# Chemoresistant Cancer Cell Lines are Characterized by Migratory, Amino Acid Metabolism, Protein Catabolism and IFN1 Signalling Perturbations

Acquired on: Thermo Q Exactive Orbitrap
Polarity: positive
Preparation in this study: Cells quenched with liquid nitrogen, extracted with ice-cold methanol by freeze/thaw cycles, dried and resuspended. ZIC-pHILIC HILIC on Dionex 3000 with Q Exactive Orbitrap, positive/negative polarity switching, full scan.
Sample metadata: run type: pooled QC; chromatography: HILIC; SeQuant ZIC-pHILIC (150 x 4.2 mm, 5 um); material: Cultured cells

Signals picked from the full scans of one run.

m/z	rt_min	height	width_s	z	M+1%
288.2896	3.90	1.8e6	52	-	-
144.9977	3.90	1.0e6	31	-	-
322.8276	3.90	8.5e5	26	-	-
324.8657	3.91	8.0e5	17	-	-
370.2948	3.93	4.3e6	25	-	-
520.3364	3.93	1.9e6	18	-	-
144.9703	3.93	1.7e6	41	-	-
144.9668	3.93	9.1e5	6	-	-
144.9614	3.93	8.9e5	15	-	-
145.0011	3.93	8.5e5	14	-	-
681.4803	3.94	1.8e6	24	-	-
468.3080	3.94	1.5e6	12	-	-
87.5110	3.94	1.5e6	5	-	-
754.4110	3.94	8.2e5	28	-	-
813.6840	3.96	1.6e6	40	-	-
454.2962	3.96	8.0e5	5	-	-
290.2691	3.97	1.5e6	13	-	-
371.2985	3.97	1.1e6	9	-	-
839.3374	3.97	9.0e5	21	-	-
450.3217	3.97	8.7e5	17	-	-
352.1548	3.97	8.0e5	5	-	-
216.1958	3.99	1.2e6	11	-	-
85.0288	3.99	1.0e6	37	-	-
560.4599	4.00	4.8e6	29	1	18
530.4230	4.00	2.7e6	10	1	29
752.5558	4.00	1.2e6	28	-	-
146.9858	4.00	1.2e6	7	-	-
508.7062	4.00	9.2e5	51	-	-
541.4273	4.03	1.1e6	24	-	-
371.0477	4.03	7.8e5	9	-	-
244.1906	4.05	5.3e6	18	1	14
476.3062	4.05	1.8e6	13	-	-
544.4753	4.05	9.9e5	25	-	-
837.6174	4.05	8.0e5	11	-	-
226.1801	4.06	2.7e6	25	-	-
432.2804	4.06	2.5e6	10	1	22
357.2792	4.06	1.4e6	16	-	-
374.3206	4.11	7.7e5	10	-	-
331.1084	4.12	9.2e5	12	-	-
449.3479	4.12	8.8e5	19	-	-
816.6407	4.12	8.0e5	57	-	-
344.2792	4.14	4.6e6	18	-	-
523.4181	4.14	1.4e6	22	-	-
87.5113	4.14	9.7e5	6	-	-
311.1216	4.15	2.5e6	27	-	-
262.2376	4.15	1.3e6	14	-	-
774.6392	4.15	8.8e5	18	-	-
353.0473	4.15	8.1e5	27	-	-
389.2578	4.17	8.1e5	8	-	-
343.2954	4.18	1.2e6	19	-	-
589.4942	4.20	7.9e5	24	-	-
144.9936	4.21	1.4e6	14	-	-
374.7493	4.21	1.2e6	52	-	-
345.2827	4.21	9.8e5	22	-	-
388.2537	4.23	2.4e6	12	-	-
412.7825	4.23	1.5e6	23	-	-
589.6454	4.23	1.2e6	33	-	-
551.4520	4.23	1.0e6	27	-	-
448.3439	4.24	2.9e6	22	-	-
370.7529	4.24	9.4e5	26	-	-
192.1384	4.24	9.3e5	14	-	-
461.6836	4.24	7.8e5	19	-	-
416.7792	4.26	1.4e6	54	-	-
447.3475	4.26	9.5e5	23	-	-
614.5207	4.26	8.4e5	28	-	-
471.3734	4.27	5.1e6	15	-	-
413.3064	4.27	4.1e6	22	1	25
344.2275	4.27	3.8e6	10	1	21
414.7810	4.27	2.5e6	25	-	-
135.1016	4.27	9.9e5	10	-	-
453.8451	4.27	8.5e5	9	-	-
149.1326	4.29	2.6e6	25	-	-
429.3377	4.29	1.7e6	16	-	-
505.7116	4.29	9.2e5	23	-	-
145.0025	4.31	1.1e6	7	-	-
503.7136	4.31	1.1e6	48	-	-
412.3105	4.32	1.0e6	23	-	-
506.7077	4.34	3.8e6	33	-	-
510.1363	4.34	1.2e6	7	-	-
680.5751	4.34	1.2e6	15	-	-
168.1465	4.34	1.1e6	26	-	-
682.5729	4.34	9.6e5	8	-	-
245.1856	4.34	8.5e5	13	-	-
230.1749	4.35	1.3e6	11	-	-
259.2202	4.37	5.0e6	12	-	-
233.1383	4.37	2.5e6	9	-	-
250.1645	4.37	1.9e6	7	-	-
215.1277	4.37	1.4e6	8	-	-
283.1751	4.37	8.6e5	6	-	-
300.2020	4.38	4.7e6	9	1	20
186.1571	4.38	1.4e6	28	-	-
144.9726	4.38	9.2e5	5	-	-
243.1969	4.40	1.7e6	6	-	-
316.2483	4.40	1.2e6	7	-	-
472.3767	4.40	9.7e5	16	-	-
483.3426	4.40	8.1e5	6	-	-
446.3284	4.41	5.1e6	3	-	-
274.1074	4.41	5.1e6	5	1	23
325.1213	4.41	4.9e6	5	1	21
202.0865	4.41	4.4e6	3	-	-
